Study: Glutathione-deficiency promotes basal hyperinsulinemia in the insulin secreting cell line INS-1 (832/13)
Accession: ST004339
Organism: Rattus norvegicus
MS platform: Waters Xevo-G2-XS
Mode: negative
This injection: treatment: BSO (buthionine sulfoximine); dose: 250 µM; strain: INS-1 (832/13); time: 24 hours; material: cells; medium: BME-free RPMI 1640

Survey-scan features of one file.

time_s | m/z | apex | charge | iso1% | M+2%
14 | 232.925 | 8.7e4 | - | - | -
16 | 255.235 | 2.2e5 | - | - | -
17 | 232.922 | 8.5e4 | - | - | -
19 | 255.232 | 2.1e5 | - | - | -
21 | 248.973 | 9.2e4 | - | - | -
22 | 239.068 | 1.4e5 | - | - | -
23 | 346.974 | 1.8e6 | 1 | 5 | -
23 | 368.976 | 1.4e6 | 1 | 4 | -
23 | 280.983 | 4.2e5 | 1 | 4 | -
24 | 421.226 | 2.7e6 | 1 | 19 | 5
24 | 187.006 | 2.2e6 | 1 | 8 | 4
24 | 321.212 | 1.0e6 | 1 | 13 | -
24 | 421.432 | 1.4e5 | 1 | 24 | -
24 | 294.183 | 1.1e6 | - | - | -
24 | 337.205 | 7.9e5 | 1 | 13 | -
24 | 295.178 | 3.1e5 | 1 | 7 | -
24 | 279.163 | 1.7e5 | 1 | 11 | -
24 | 465.305 | 3.4e6 | 1 | 46 | 6
24 | 293.180 | 3.0e6 | - | - | -
24 | 309.175 | 1.5e6 | 1 | 12 | -
24 | 266.151 | 1.4e6 | - | - | -
24 | 267.147 | 4.7e5 | 1 | 8 | -
24 | 465.521 | 2.9e5 | 1 | 20 | -
24 | 96.960 | 9.2e4 | - | - | -
25 | 473.286 | 4.9e6 | - | - | -
25 | 474.287 | 2.6e6 | 1 | 12 | 1
25 | 381.234 | 7.8e5 | 1 | 15 | 4
25 | 473.498 | 6.1e5 | - | - | -
25 | 265.313 | 3.4e5 | - | - | -
25 | 463.288 | 1.7e5 | 1 | 24 | -
25 | 473.783 | 1.4e5 | 1 | 39 | -
25 | 474.508 | 1.2e5 | - | - | -
25 | 353.200 | 1.5e6 | 1 | 14 | 4
25 | 425.258 | 6.7e5 | 1 | 16 | 4
25 | 239.068 | 5.0e5 | 1 | 9 | 1
26 | 397.226 | 1.3e6 | 1 | 15 | 4
26 | 250.144 | 5.7e5 | - | - | -
26 | 341.200 | 4.0e5 | 1 | 8 | 1
26 | 469.284 | 3.9e5 | 1 | 16 | -
27 | 339.202 | 4.3e6 | - | - | -
27 | 340.203 | 1.8e6 | - | - | -
27 | 441.252 | 7.9e5 | 1 | 15 | 4
27 | 226.018 | 2.3e5 | 1 | 8 | 4
27 | 327.184 | 1.4e6 | 1 | 5 | -
27 | 325.365 | 1.3e6 | 1 | 34 | 9
27 | 325.601 | 3.2e5 | - | - | -
27 | 417.210 | 1.4e5 | 1 | 20 | 5
27 | 673.361 | 1.2e5 | 1 | 35 | -
27 | 327.514 | 8.5e4 | - | - | -
27 | 325.190 | 6.3e6 | - | - | -
27 | 326.189 | 3.3e6 | - | - | -
27 | 312.173 | 3.0e6 | - | - | -
27 | 313.167 | 1.0e6 | 1 | 6 | -
27 | 312.342 | 4.6e5 | 1 | 26 | -
27 | 311.575 | 2.8e5 | - | - | -
27 | 513.309 | 2.0e5 | 1 | 20 | 6
27 | 326.518 | 1.5e5 | - | - | -
27 | 659.343 | 1.5e5 | 1 | 34 | 13
27 | 311.173 | 6.0e6 | - | - | -
27 | 297.155 | 4.3e6 | - | - | -
27 | 311.344 | 1.0e6 | - | - | -
27 | 183.012 | 7.1e5 | 1 | 9 | 3
27 | 485.279 | 3.7e5 | 1 | 19 | 6
27 | 197.027 | 1.4e5 | 1 | 8 | 3
27 | 645.327 | 1.0e5 | 1 | 32 | 14
28 | 298.157 | 1.7e6 | - | - | -
28 | 299.153 | 4.5e5 | - | - | -
28 | 1175.779 | 1.8e5 | 1 | 71 | 24
28 | 557.334 | 1.1e5 | 1 | 23 | -
28 | 323.169 | 1.5e5 | 1 | 15 | -
28 | 217.016 | 1.2e5 | 1 | 8 | -
29 | 915.602 | 2.7e5 | 1 | 51 | 13
29 | 203.002 | 4.3e5 | 1 | 6 | 3
29 | 529.306 | 2.2e5 | 1 | 21 | -
29 | 309.155 | 1.1e5 | 1 | 15 | -
29 | 273.127 | 3.6e5 | 2 | 22 | -
29 | 485.067 | 1.8e5 | 1 | 22 | 9
29 | 295.136 | 9.6e4 | 1 | 14 | -
30 | 403.066 | 1.2e5 | - | - | -
30 | 333.229 | 1.4e5 | 1 | 21 | -
30 | 573.332 | 1.2e5 | 1 | 23 | -
30 | 655.423 | 5.7e5 | 1 | 32 | 6
30 | 307.157 | 1.5e5 | 1 | 13 | -
31 | 329.048 | 3.3e6 | 1 | 21 | 8
31 | 388.154 | 1.0e6 | 1 | 19 | -
31 | 343.171 | 4.6e5 | 1 | 18 | -
31 | 309.039 | 1.4e5 | 1 | 14 | -
31 | 82.953 | 1.9e5 | - | - | -
31 | 390.240 | 1.7e5 | 1 | 18 | -
31 | 375.248 | 1.3e6 | 1 | 8 | -
31 | 247.042 | 4.5e5 | - | - | -
31 | 223.029 | 3.3e5 | - | - | -
31 | 158.060 | 1.8e5 | 1 | 9 | -
31 | 420.248 | 1.2e5 | 1 | 18 | -
32 | 374.246 | 2.5e6 | - | - | -
33 | 284.267 | 2.0e6 | 1 | 9 | -
33 | 283.435 | 4.7e5 | 1 | 25 | -
33 | 281.247 | 2.7e5 | 1 | 16 | -
33 | 417.266 | 1.7e5 | 1 | 22 | -
33 | 301.217 | 1.2e5 | 1 | 17 | -
33 | 256.237 | 2.0e6 | 1 | 8 | -
33 | 341.179 | 2.0e5 | 1 | 14 | -
33 | 297.243 | 6.5e5 | 1 | 13 | -
33 | 255.395 | 3.9e5 | - | - | -
33 | 389.235 | 2.4e5 | - | - | -
33 | 227.201 | 1.9e5 | 1 | 8 | -
33 | 132.995 | 1.3e5 | - | - | -
34 | 195.140 | 6.9e5 | 1 | 10 | -
34 | 239.128 | 5.7e5 | - | - | -
34 | 327.165 | 1.4e5 | 1 | 15 | 5
34 | 199.006 | 2.4e5 | 1 | 8 | 4
35 | 299.259 | 6.2e5 | 1 | 13 | -
35 | 207.011 | 4.5e5 | 1 | 9 | 3
35 | 301.217 | 1.1e5 | - | - | -
35 | 121.029 | 3.4e5 | 1 | 6 | -
35 | 171.137 | 3.1e5 | 1 | 8 | -
35 | 446.329 | 2.8e5 | 1 | 20 | 5
35 | 444.315 | 2.7e5 | 1 | 20 | -
35 | 185.026 | 1.2e5 | 1 | 7 | 4
35 | 472.345 | 9.9e4 | - | - | -
36 | 418.298 | 2.0e5 | 1 | 19 | -
36 | 371.060 | 9.2e4 | 1 | 16 | -
36 | 390.267 | 5.4e5 | 1 | 18 | 4
36 | 388.254 | 3.3e5 | 1 | 17 | -
36 | 365.342 | 1.4e5 | 1 | 22 | -
36 | 355.265 | 1.8e5 | 1 | 22 | -
37 | 865.508 | 2.1e6 | 1 | 51 | -
37 | 841.503 | 1.2e6 | 1 | 42 | -
37 | 867.521 | 1.1e6 | 1 | 36 | 23
37 | 309.280 | 2.0e5 | 1 | 14 | -
37 | 331.263 | 1.7e5 | - | - | -
37 | 357.151 | 1.5e5 | 1 | 20 | -
37 | 311.297 | 1.0e5 | 1 | 15 | -
37 | 307.264 | 9.9e4 | 1 | 14 | -
37 | 284.267 | 2.7e6 | 1 | 9 | -
37 | 303.232 | 2.5e6 | 1 | 17 | -
37 | 327.232 | 1.6e6 | 1 | 17 | -
37 | 305.246 | 4.0e5 | 1 | 12 | -
37 | 329.250 | 3.4e5 | 1 | 15 | -
37 | 395.243 | 1.8e5 | 1 | 20 | -
37 | 284.577 | 1.4e5 | - | - | -
37 | 362.238 | 1.1e5 | 1 | 20 | -
37 | 281.250 | 6.2e6 | 1 | 24 | -
37 | 279.235 | 4.6e6 | 1 | 18 | -
37 | 282.251 | 1.3e6 | - | - | -
37 | 269.249 | 3.0e5 | 1 | 15 | -
37 | 267.234 | 1.5e5 | 1 | 16 | -
37 | 587.501 | 9.6e4 | 1 | 35 | -
37 | 589.516 | 9.6e4 | 1 | 34 | 8
37 | 585.486 | 8.9e4 | 1 | 33 | -
38 | 561.485 | 1.4e5 | 1 | 30 | 5
39 | 137.023 | 9.9e4 | 1 | 6 | -
39 | 253.217 | 1.4e6 | 1 | 13 | -
39 | 277.216 | 4.3e5 | - | - | -
40 | 255.238 | 6.6e6 | - | - | -
40 | 256.237 | 2.8e6 | 1 | 9 | 1
40 | 255.392 | 9.6e5 | - | - | -
40 | 533.456 | 2.6e5 | 1 | 27 | 4
40 | 255.601 | 2.5e5 | - | - | -
40 | 241.216 | 5.3e5 | - | - | -
40 | 251.201 | 8.6e4 | 1 | 15 | -
41 | 227.201 | 3.4e6 | 1 | 15 | 1
41 | 843.518 | 9.4e5 | 1 | 38 | -
41 | 819.810 | 6.5e5 | 1 | 14 | 9
41 | 845.535 | 4.6e5 | 1 | 32 | 27
41 | 225.187 | 3.2e5 | - | - | -
41 | 815.489 | 2.8e5 | 1 | 36 | -
41 | 247.039 | 1.2e5 | - | - | -
41 | 820.180 | 1.1e5 | 1 | 79 | -
41 | 817.795 | 1.1e5 | 1 | 4 | -
41 | 819.523 | 8.4e6 | 1 | 68 | -
41 | 795.522 | 5.3e6 | 1 | 46 | -
41 | 793.504 | 4.0e6 | 1 | 42 | -
41 | 791.491 | 3.3e6 | 1 | 41 | -
41 | 817.504 | 3.2e6 | 1 | 46 | -
41 | 797.533 | 2.8e6 | 1 | 33 | 17
41 | 805.509 | 3.3e5 | 1 | 33 | -
41 | 795.805 | 2.1e5 | 1 | 11 | 13
41 | 781.505 | 1.9e5 | 1 | 32 | -
41 | 789.473 | 1.7e5 | 1 | 41 | -
41 | 213.186 | 1.5e5 | 1 | 12 | -
41 | 793.791 | 1.3e5 | - | - | -
41 | 807.519 | 1.3e5 | 1 | 29 | -
41 | 791.773 | 1.1e5 | - | - | -
42 | 771.520 | 6.1e6 | 1 | 40 | -
42 | 773.535 | 5.4e6 | 1 | 34 | 7
42 | 769.502 | 4.0e6 | 1 | 34 | -
42 | 743.490 | 2.7e6 | 1 | 34 | -
42 | 767.492 | 2.0e6 | 1 | 38 | -
42 | 776.504 | 1.3e6 | 1 | 32 | 22
42 | 741.471 | 6.6e5 | 1 | 36 | -
42 | 759.521 | 4.3e5 | 1 | 35 | 8
42 | 765.473 | 3.1e5 | 1 | 37 | -
42 | 771.800 | 2.6e5 | 1 | 13 | -
42 | 757.504 | 2.3e5 | 1 | 37 | -
42 | 783.521 | 2.0e5 | 1 | 33 | -
42 | 773.818 | 1.8e5 | 1 | 10 | -
42 | 769.786 | 1.5e5 | - | - | -
42 | 743.764 | 1.1e5 | - | - | -
42 | 804.531 | 1.1e5 | - | - | -
